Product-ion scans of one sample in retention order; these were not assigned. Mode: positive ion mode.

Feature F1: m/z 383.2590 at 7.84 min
MZ|int
80.946|20
81.069|17
165.089|22
170.108|19
175.122|17
203.143|41
215.034|23
221.157|53
248.066|17
257.083|42
291.079|17
305.107|23
311.017|17
313.146|100
314.145|29
324.119|21
339.032|22
343.056|16
381.148|35
381.193|18
381.259|17
383.262|55

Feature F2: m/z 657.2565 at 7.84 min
MZ|int
239.151|27
265.132|32
323.149|35
343.180|24
450.207|33
453.108|25
509.234|26
519.207|26
530.359|28
537.206|30
569.238|49
579.225|26
583.222|24
595.242|24
611.253|39
622.255|24
629.261|46
630.266|26
639.280|25
655.275|61
655.384|51
657.263|100

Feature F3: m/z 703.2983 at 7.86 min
MZ|int
351.208|10
365.183|13
409.199|28
410.206|12
423.219|20
424.228|11
436.228|10
456.243|15
463.207|10
481.197|10
493.182|10
493.218|12
497.254|27
498.260|11
555.265|27
556.271|11
584.264|19
639.253|10
685.282|44
686.283|23
701.459|70
703.298|100

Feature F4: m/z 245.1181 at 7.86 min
MZ|int
118.077|7
121.103|7
126.070|8
130.995|6
131.049|31
167.086|7
181.020|10
183.066|8
184.110|8
187.045|6
188.037|6
189.053|72
190.062|21
202.071|8
206.023|7
210.073|9
227.199|8
229.045|8
231.086|6
239.113|6
243.104|15
245.119|100

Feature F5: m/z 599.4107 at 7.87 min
MZ|int
121.100|18
133.104|19
145.102|13
157.099|27
169.105|16
170.111|12
203.146|20
221.152|42
246.136|12
247.173|13
253.222|12
259.095|15
301.223|16
345.240|26
475.210|14
507.305|15
507.337|12
544.251|12
573.273|13
596.385|12
597.282|19
599.415|100

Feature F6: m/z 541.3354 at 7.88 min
MZ|int
97.067|3
173.123|3
175.149|3
203.056|5
281.034|4
281.079|58
282.083|12
297.094|3
299.086|7
300.094|4
333.674|3
414.714|4
421.284|3
498.500|4
509.997|3
511.345|3
512.262|3
527.372|3
538.243|3
539.230|4
539.284|5
541.336|100

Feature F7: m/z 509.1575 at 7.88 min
MZ|int
109.103|10
123.041|8
156.078|7
239.096|8
251.071|52
258.861|7
260.072|9
269.080|7
281.079|100
282.078|9
299.083|23
300.092|14
311.110|8
316.881|7
339.292|18
349.169|8
372.017|7
393.211|11
432.746|8
461.177|7
475.269|8
507.327|95

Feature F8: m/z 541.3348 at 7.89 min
MZ|int
105.032|3
165.056|5
221.128|3
253.005|3
281.079|67
282.081|14
299.089|10
389.131|4
401.129|3
423.242|4
435.146|3
480.163|4
484.959|4
491.751|3
498.497|13
506.975|3
507.500|5
507.799|3
528.431|4
539.317|4
539.378|7
541.335|100

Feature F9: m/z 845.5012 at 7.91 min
MZ|int
81.069|4
135.081|4
173.132|4
184.073|5
257.192|3
333.220|3
365.161|3
397.190|4
415.196|3
504.266|7
535.287|6
536.292|4
551.281|3
552.296|4
669.497|3
695.975|3
733.172|4
759.387|3
759.430|5
808.013|7
843.489|7
845.503|100

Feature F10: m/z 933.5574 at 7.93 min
MZ|int
163.062|10
173.131|9
184.060|9
197.082|9
249.157|10
269.100|8
325.253|8
335.253|8
367.182|9
501.365|9
517.400|8
549.263|10
609.453|100
610.458|31
611.458|16
612.454|7
689.271|14
691.032|8
771.508|36
772.503|19
773.504|9
933.562|19

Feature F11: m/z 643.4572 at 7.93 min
MZ|int
131.085|33
147.118|22
253.163|22
515.374|40
548.240|36
581.247|81
582.243|32
583.261|25
598.266|30
599.251|90
600.251|65
607.438|28
610.276|35
622.279|51
625.421|34
625.442|35
626.439|41
640.291|52
640.411|100
641.262|76
641.431|28
643.467|32

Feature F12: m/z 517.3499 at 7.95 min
MZ|int
113.063|3
121.105|2
130.052|3
195.099|3
207.210|2
219.062|3
221.140|2
245.195|3
245.226|3
259.084|8
260.102|3
261.186|3
266.986|3
283.154|3
319.113|3
472.732|3
485.260|3
487.200|3
514.300|3
515.304|6
515.382|3
517.353|100

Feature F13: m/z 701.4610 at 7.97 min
MZ|int
333.227|4
351.216|15
375.165|4
375.247|5
407.251|14
424.225|5
441.281|4
442.121|5
489.165|4
511.473|4
527.170|5
535.282|4
536.249|4
540.189|5
595.227|4
602.236|5
655.266|4
657.219|19
658.239|5
698.437|13
699.444|21
701.460|100

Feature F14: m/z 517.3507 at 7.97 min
MZ|int
85.102|8
87.033|8
93.070|9
109.103|13
169.053|10
208.128|11
219.060|8
244.074|8
259.098|56
260.101|14
290.164|8
332.230|9
349.178|9
442.181|8
481.242|9
482.304|8
490.294|8
514.283|15
514.357|9
515.284|9
515.314|9
517.352|100

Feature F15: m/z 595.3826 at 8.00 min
MZ|int
121.068|1
157.063|2
165.089|2
171.064|1
201.119|1
215.092|2
221.151|1
243.116|1
267.104|2
285.222|2
287.054|1
308.129|1
349.145|2
365.735|1
410.147|1
489.142|2
509.276|3
549.248|2
592.437|3
593.227|2
593.279|4
595.383|100

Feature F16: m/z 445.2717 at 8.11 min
MZ|int
83.083|4
98.985|18
120.088|4
133.100|4
149.128|5
155.010|59
155.038|4
156.016|4
166.078|4
183.043|100
183.110|4
185.015|4
187.984|4
210.964|4
245.219|6
259.099|5
293.056|5
293.107|5
328.195|4
429.304|4
443.233|7
443.327|6

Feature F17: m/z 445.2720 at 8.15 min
MZ|int
81.071|6
98.983|8
135.118|6
155.012|54
163.034|3
163.148|6
165.054|4
167.044|4
183.042|100
184.042|5
185.048|5
207.104|4
247.164|4
248.072|3
263.238|4
331.117|5
349.112|4
385.120|3
403.200|5
428.382|4
443.260|3
443.331|11

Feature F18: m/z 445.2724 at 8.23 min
MZ|int
80.051|10
85.103|12
89.058|24
90.062|11
95.043|10
109.106|13
115.075|20
155.010|81
155.101|9
161.131|12
162.002|10
177.111|11
183.045|100
191.055|10
209.994|9
227.144|12
254.143|11
265.097|9
393.234|12
423.245|12
443.279|36
443.331|36

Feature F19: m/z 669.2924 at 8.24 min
MZ|int
411.110|17
460.229|28
461.233|15
473.228|17
474.238|15
475.243|17
501.228|25
503.246|24
517.223|25
518.200|38
519.197|17
519.236|29
529.220|15
547.238|83
548.238|27
563.219|14
591.225|83
592.228|37
605.240|16
623.249|76
624.252|43
669.293|100

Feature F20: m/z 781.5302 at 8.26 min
MZ|int
89.059|1
133.087|1
225.122|1
232.174|1
244.113|1
311.261|1
363.296|2
392.195|1
485.261|1
485.295|1
519.318|1
684.815|1
691.281|1
693.994|1
725.335|1
737.047|1
760.532|1
774.017|1
777.574|2
778.364|1
778.581|2
781.529|100

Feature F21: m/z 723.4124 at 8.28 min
MZ|int
86.096|6
120.081|25
123.115|3
129.102|3
137.130|5
166.159|4
222.222|100
223.227|17
231.152|3
236.108|6
270.113|3
277.227|9
282.114|6
283.174|5
337.279|5
369.297|4
417.182|9
570.258|4
571.263|6
587.287|5
695.403|4
723.412|91

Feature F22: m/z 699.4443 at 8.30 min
MZ|int
119.085|1
315.190|1
331.194|1
333.204|15
334.209|3
335.213|1
389.231|15
390.231|4
444.223|1
458.235|1
531.238|3
559.240|1
560.241|1
591.262|10
592.264|4
611.390|1
613.369|4
629.368|1
695.490|2
696.484|2
697.430|13
699.446|100

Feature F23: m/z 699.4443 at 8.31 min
MZ|int
93.068|1
259.097|1
311.262|1
315.193|1
333.203|11
334.210|2
389.230|8
390.231|1
391.230|1
531.239|1
532.243|1
559.232|1
591.260|5
592.264|2
593.268|1
613.371|3
614.379|2
695.476|1
696.486|1
697.320|1
697.433|7
699.445|100

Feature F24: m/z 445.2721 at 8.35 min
MZ|int
98.984|10
121.102|3
155.011|49
165.091|12
179.173|3
183.042|100
184.051|4
185.053|3
185.095|3
191.113|4
223.140|3
251.114|3
263.240|10
296.329|4
342.207|3
385.294|3
425.352|5
443.299|9
443.341|25

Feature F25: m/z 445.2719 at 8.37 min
MZ|int
83.086|6
87.042|4
93.070|3
98.985|6
136.999|6
147.120|5
152.071|4
155.010|38
165.095|4
166.095|4
183.043|100
184.043|6
207.112|3
221.111|3
263.240|8
291.268|5
296.331|5
443.337|27
445.277|8

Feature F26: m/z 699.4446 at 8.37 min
MZ|int
121.100|1
135.127|1
210.122|1
227.128|1
249.113|1
315.192|1
319.149|1
331.189|3
333.205|17
334.209|2
374.191|1
387.214|2
389.231|15
441.106|2
463.210|1
582.791|1
591.259|2
613.383|3
614.370|1
629.345|1
697.430|22
699.445|100

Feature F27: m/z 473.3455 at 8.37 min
MZ|int
92.059|1
121.104|1
135.118|1
164.964|1
166.056|1
173.102|1
175.134|1
201.077|1
229.089|2
246.934|1
265.152|1
269.101|2
269.968|1
295.216|1
432.148|1
443.391|1
456.363|1
457.434|1
459.360|1
470.245|2
471.245|2
473.346|100

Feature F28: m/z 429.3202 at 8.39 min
MZ|int
137.058|5
205.201|4
211.063|4
225.080|4
226.957|4
229.088|5
265.125|4
285.037|4
294.146|4
317.190|7
332.099|4
335.186|7
336.245|4
340.138|4
349.166|4
354.686|5
367.183|9
416.114|4
423.241|4
427.248|4
427.280|7
429.317|100

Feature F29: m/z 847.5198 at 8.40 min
MZ|int
230.155|2
428.168|2
460.096|2
461.197|2
507.250|2
519.299|3
569.301|6
578.703|2
606.254|2
644.212|2
679.309|2
697.979|2
733.359|2
772.108|2
773.425|2
808.001|6
824.413|2
843.491|4
844.489|5
844.552|3
845.500|19
847.518|100

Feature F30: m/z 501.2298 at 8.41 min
MZ|int
103.039|32
200.984|46
229.094|31
252.046|34
257.017|37
292.118|32
312.093|100
319.198|91
320.197|37
323.104|42
337.208|40
349.173|50
364.156|45
365.158|39
367.186|58
374.157|67
374.657|32
415.184|50
471.150|44
473.195|41
480.655|37
483.208|32

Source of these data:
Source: Citrus sinensis
Instrument: maXis 4G
Preparation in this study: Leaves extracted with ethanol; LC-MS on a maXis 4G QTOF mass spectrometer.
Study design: Leaf tissue of sweet orange trees from orchards was profiled by untargeted metabolomics. Trees include huanglongbing (greening) affected trees and survivor trees with modest decline.
Material: leaf
Method: maXis 4G LC-MS
Extract: ethanol
Project: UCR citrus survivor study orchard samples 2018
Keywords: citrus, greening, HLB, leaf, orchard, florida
